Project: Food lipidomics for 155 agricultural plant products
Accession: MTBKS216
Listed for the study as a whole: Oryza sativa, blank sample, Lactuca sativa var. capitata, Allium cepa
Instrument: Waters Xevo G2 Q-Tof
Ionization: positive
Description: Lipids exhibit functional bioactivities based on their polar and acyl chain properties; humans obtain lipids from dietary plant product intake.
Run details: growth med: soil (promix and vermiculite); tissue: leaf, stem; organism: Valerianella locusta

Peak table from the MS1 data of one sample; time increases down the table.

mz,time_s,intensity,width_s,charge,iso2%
1063.933,529,2.6e2,5,-,-
679.610,529,1.5e3,2,-,-
873.571,529,6.7e2,7,-,-
170.128,529,6.5e2,4,-,-
857.754,529,3.0e2,2,-,-
893.552,530,7.5e2,6,-,-
894.812,530,5.3e2,2,1,-
760.672,530,4.2e2,5,-,-
807.506,530,3.9e2,4,-,-
327.306,530,3.6e2,1,-,-
781.560,530,3.3e2,3,-,-
809.514,530,2.6e2,2,-,-
395.372,530,3.6e2,4,-,-
1015.825,530,7.4e2,1,-,-
857.725,530,3.6e2,2,-,-
758.561,530,9.2e2,7,-,-
790.722,530,8.5e2,3,-,-
118.087,530,4.3e2,4,-,-
780.552,530,4.2e2,5,-,-
1217.384,530,3.4e2,1,1,-
766.634,530,3.3e2,3,-,-
712.492,530,2.6e2,2,-,-
690.611,531,8.3e2,4,-,-
891.815,531,8.3e2,4,-,-
894.828,531,3.3e2,3,-,-
848.563,531,3.2e2,2,-,-
410.381,531,1.2e3,1,-,-
392.288,531,4.8e2,6,-,-
1014.836,531,4.1e2,1,-,-
881.628,531,2.9e2,2,-,-
695.454,531,2.6e2,4,-,-
791.744,531,7.9e2,3,-,-
395.364,531,4.8e2,2,-,-
207.163,531,3.2e2,4,-,-
907.509,531,2.8e2,2,-,-
855.768,531,2.6e2,2,-,-
705.636,532,1.6e3,6,-,-
888.801,532,8.1e2,5,1,-
545.509,532,7.2e2,3,-,-
881.762,532,5.2e2,1,-,-
